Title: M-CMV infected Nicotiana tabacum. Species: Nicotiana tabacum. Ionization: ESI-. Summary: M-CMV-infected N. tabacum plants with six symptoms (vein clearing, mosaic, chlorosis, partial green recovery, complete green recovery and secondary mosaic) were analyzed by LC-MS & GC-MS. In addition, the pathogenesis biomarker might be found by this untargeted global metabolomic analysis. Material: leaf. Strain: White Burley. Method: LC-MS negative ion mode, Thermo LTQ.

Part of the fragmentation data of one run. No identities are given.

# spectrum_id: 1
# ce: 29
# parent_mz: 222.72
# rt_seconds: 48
#m/z (Th)	Relative intensity
121.81	11
159.90	14
160.94	3
178.19	13
178.79	100
186.07	5
204.84	5
208.85	10
222.90	13
//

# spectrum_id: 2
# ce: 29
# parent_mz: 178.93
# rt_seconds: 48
#m/z (Th)	Relative intensity
88.87	8
118.97	6
130.87	4
134.82	100
142.90	12
160.92	17
//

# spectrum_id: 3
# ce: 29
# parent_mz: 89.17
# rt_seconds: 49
#m/z (Th)	Relative intensity
74.88	1
88.79	100
//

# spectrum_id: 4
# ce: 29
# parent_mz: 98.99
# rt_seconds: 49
#m/z (Th)	Relative intensity
54.75	4
98.72	100
//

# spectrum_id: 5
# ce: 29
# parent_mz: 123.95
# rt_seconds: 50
#m/z (Th)	Relative intensity
61.65	100
79.04	14
79.73	54
123.74	14
//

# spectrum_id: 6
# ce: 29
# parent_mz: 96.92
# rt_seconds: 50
#m/z (Th)	Relative intensity
52.80	2
96.74	100
//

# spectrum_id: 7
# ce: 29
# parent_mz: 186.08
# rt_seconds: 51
#m/z (Th)	Relative intensity
88.91	5
90.83	12
91.78	13
92.89	14
100.92	5
110.45	7
115.79	12
116.81	12
121.79	13
123.06	20
123.94	30
124.93	39
135.16	8
135.96	4
140.92	30
142.03	11
142.96	4
146.11	15
147.01	33
148.01	36
148.94	11
153.78	5
154.90	5
156.10	4
156.94	4
165.90	33
166.96	100
168.05	87
169.07	17
185.98	7
//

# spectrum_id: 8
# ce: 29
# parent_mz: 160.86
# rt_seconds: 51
#m/z (Th)	Relative intensity
116.75	100
//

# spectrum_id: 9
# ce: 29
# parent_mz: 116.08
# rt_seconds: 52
#m/z (Th)	Relative intensity
71.89	1
83.08	1
96.07	1
115.79	100
//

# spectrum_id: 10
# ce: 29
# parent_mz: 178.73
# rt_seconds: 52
#m/z (Th)	Relative intensity
88.71	6
118.96	5
134.75	100
142.89	9
160.96	15
//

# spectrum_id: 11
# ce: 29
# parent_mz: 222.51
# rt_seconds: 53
#m/z (Th)	Relative intensity
177.93	11
178.64	100
199.83	6
204.94	15
208.89	8
222.79	22
//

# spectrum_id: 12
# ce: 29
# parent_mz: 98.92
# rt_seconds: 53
#m/z (Th)	Relative intensity
54.71	3
98.64	100
//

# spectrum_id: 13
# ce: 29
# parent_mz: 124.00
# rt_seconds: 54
#m/z (Th)	Relative intensity
61.62	100
79.64	73
123.79	7
//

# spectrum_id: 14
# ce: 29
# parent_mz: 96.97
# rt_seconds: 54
#m/z (Th)	Relative intensity
52.80	2
96.80	100
//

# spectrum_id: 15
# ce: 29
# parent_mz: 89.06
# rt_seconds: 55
#m/z (Th)	Relative intensity
87.93	14
88.85	100
//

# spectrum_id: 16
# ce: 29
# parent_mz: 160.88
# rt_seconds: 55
#m/z (Th)	Relative intensity
116.74	100
130.89	4
//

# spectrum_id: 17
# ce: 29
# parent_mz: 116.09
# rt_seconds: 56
#m/z (Th)	Relative intensity
59.92	1
71.92	1
87.92	1
96.96	1
97.86	1
115.82	100
//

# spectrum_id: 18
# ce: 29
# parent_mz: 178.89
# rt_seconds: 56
#m/z (Th)	Relative intensity
88.83	4
118.88	4
134.68	100
142.76	8
160.82	8
//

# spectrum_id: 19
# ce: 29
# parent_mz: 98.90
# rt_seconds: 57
#m/z (Th)	Relative intensity
54.74	5
98.74	100
//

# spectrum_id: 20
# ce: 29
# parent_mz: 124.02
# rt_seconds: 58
#m/z (Th)	Relative intensity
61.73	100
79.58	79
104.87	5
123.85	11
//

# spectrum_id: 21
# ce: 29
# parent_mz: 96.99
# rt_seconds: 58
#m/z (Th)	Relative intensity
52.79	2
96.65	100
//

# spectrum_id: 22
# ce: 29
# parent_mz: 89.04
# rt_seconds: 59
#m/z (Th)	Relative intensity
70.89	1
88.81	100
//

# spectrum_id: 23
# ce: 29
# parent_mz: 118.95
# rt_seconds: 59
#m/z (Th)	Relative intensity
57.81	2
58.83	10
72.95	3
73.93	30
74.91	28
89.88	5
90.73	3
100.04	3
100.83	24
118.85	100
//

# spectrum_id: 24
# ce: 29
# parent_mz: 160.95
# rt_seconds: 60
#m/z (Th)	Relative intensity
100.79	4
116.81	100
131.00	6
132.81	4
//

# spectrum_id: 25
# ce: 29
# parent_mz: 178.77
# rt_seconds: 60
#m/z (Th)	Relative intensity
88.79	5
118.93	3
134.71	100
142.86	8
160.86	12
//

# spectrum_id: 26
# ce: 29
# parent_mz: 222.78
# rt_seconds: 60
#m/z (Th)	Relative intensity
100.84	15
112.88	4
158.92	6
160.97	100
162.81	3
178.71	59
180.92	6
208.91	5
222.90	7
//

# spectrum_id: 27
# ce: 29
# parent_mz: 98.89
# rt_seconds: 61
#m/z (Th)	Relative intensity
52.91	1
54.04	1
54.68	3
98.70	100
//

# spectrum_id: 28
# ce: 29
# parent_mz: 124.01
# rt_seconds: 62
#m/z (Th)	Relative intensity
61.80	100
79.20	22
79.82	64
103.92	4
104.97	8
123.87	14
//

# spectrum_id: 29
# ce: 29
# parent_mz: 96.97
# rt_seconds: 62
#m/z (Th)	Relative intensity
52.61	2
96.63	100
//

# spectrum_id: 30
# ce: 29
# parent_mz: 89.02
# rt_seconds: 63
#m/z (Th)	Relative intensity
87.89	14
88.74	100
//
